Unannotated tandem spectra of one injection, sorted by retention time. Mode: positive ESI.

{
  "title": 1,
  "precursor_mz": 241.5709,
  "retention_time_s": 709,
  "x": [149.0970, 163.1127, 164.1161, 165.1284, 167.1077, 172.1693, 172.1706, 172.1719, 173.0972, 173.1740, 175.1128, 181.1234, 183.1027, 191.1078, 192.1112, 193.1235, 209.1185, 227.1292],
  "h": [6, 32, 6, 8, 19, 8, 32, 7, 5, 100, 4, 19, 6, 31, 7, 16, 21, 16]
}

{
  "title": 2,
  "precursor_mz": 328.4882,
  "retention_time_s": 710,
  "x": [158.1185, 159.1219, 164.1253, 176.1292, 177.1326, 235.1707, 241.1449, 247.1344, 263.1658, 275.1659, 279.1608, 281.1765, 293.1765, 310.2395, 311.2429],
  "h": [100, 11, 8, 48, 3, 5, 8, 5, 7, 3, 5, 9, 3, 53, 11]
}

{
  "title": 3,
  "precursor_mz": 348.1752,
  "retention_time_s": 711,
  "x": [159.1219, 225.1499, 235.1707, 247.1345, 263.1657, 265.1451, 273.1499, 273.1713, 279.1607, 290.1979, 291.1605, 297.1714, 310.2396, 311.2429, 315.1610, 328.2502, 329.1767, 333.1718],
  "h": [14, 23, 20, 18, 28, 56, 14, 18, 47, 15, 15, 13, 100, 42, 20, 60, 18, 15]
}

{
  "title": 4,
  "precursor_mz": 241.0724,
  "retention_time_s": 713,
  "x": [151.1127, 161.1335, 163.1127, 163.1491, 165.1284, 167.1077, 173.1335, 175.1128, 181.1234, 181.1598, 189.1285, 191.1078, 193.1235, 207.1392, 209.1185, 211.1341, 225.1499, 229.1448],
  "h": [7, 6, 12, 19, 42, 7, 23, 34, 7, 9, 7, 7, 100, 10, 8, 12, 22, 20]
}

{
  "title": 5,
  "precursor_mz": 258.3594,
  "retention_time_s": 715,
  "x": [163.1491, 165.1284, 173.1335, 175.1128, 179.1441, 180.1758, 181.1598, 193.1235, 207.1392, 208.1709, 211.1342, 225.1499, 226.1815, 227.1849, 229.1448, 230.1482, 243.1606, 244.1640],
  "h": [6, 6, 9, 3, 4, 14, 6, 8, 9, 19, 15, 3, 100, 14, 45, 4, 6, 3]
}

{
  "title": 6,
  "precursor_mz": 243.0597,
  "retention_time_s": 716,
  "x": [148.1211, 157.1021, 165.1284, 166.1318, 175.1128, 183.1391, 193.1235, 211.1342, 212.1375, 226.1815, 229.1448, 230.1482],
  "h": [3, 7, 36, 4, 18, 3, 18, 33, 4, 11, 100, 14]
}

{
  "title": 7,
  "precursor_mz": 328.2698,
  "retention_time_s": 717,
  "x": [158.1185, 163.1902, 175.1129, 211.1342, 226.1815, 229.1448, 230.1481, 247.1343, 258.2079, 263.1657, 279.1608, 281.1764, 326.3801],
  "h": [3, 6, 6, 18, 11, 61, 8, 3, 3, 5, 4, 12, 100]
}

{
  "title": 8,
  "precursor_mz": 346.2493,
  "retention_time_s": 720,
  "x": [211.1341, 241.1449, 247.1344, 248.1377, 265.1451, 279.1608, 280.1642, 281.1765, 297.1714, 311.1872, 312.1905],
  "h": [4, 4, 27, 4, 4, 100, 19, 4, 5, 17, 3]
}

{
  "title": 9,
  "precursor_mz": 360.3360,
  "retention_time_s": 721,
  "x": [213.1135, 233.1550, 247.1343, 261.1501, 275.1660, 279.1607, 281.1399, 283.1710, 293.1765, 294.1798, 311.1508, 311.1872, 313.1667, 325.2029, 327.1612, 331.1557, 341.2341, 343.1920],
  "h": [7, 8, 21, 26, 8, 100, 10, 6, 96, 18, 7, 10, 8, 19, 8, 7, 6, 7]
}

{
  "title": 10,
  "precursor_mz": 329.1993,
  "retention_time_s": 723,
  "x": [174.9932, 175.9965, 176.9903, 247.1344, 251.0016, 251.2021, 252.9987, 263.1656, 277.1814, 279.1607, 281.1764, 293.1765],
  "h": [100, 5, 32, 6, 10, 6, 10, 3, 5, 5, 4, 5]
}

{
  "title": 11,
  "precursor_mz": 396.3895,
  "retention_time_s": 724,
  "x": [174.9932, 176.9903, 252.9987, 305.1400, 327.1609, 331.1559, 345.1718, 347.1506, 347.1872, 349.1666, 359.1875, 361.2033, 363.1823, 363.2189, 377.1983, 379.1775, 379.2139, 381.1930],
  "h": [100, 12, 7, 10, 7, 9, 9, 8, 11, 13, 9, 11, 14, 9, 13, 11, 16, 16]
}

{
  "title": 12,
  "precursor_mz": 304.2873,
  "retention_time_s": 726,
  "x": [159.1178, 161.1335, 177.1285, 178.1318, 179.1441, 205.1235, 209.1549, 210.1582, 211.1706, 223.1342, 224.1376, 237.1499, 238.1533, 255.1606, 256.1640, 257.1399, 269.2685, 287.1870],
  "h": [8, 4, 32, 5, 16, 9, 100, 15, 3, 41, 5, 30, 4, 60, 10, 4, 8, 8]
}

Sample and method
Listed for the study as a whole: Synechococcus, environmental samples
Acquired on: solariX
Preparation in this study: Solid-phase extraction of DOM (PPL), LC-MS/MS in positive mode on a solariX instrument.
Material: marine dissolved organic matter extract
Method: positive mode MS2, solariX
Title: DOM Interlab-LCMS 2021- Lab 023
Tags: DOM, Interlab Study
Repository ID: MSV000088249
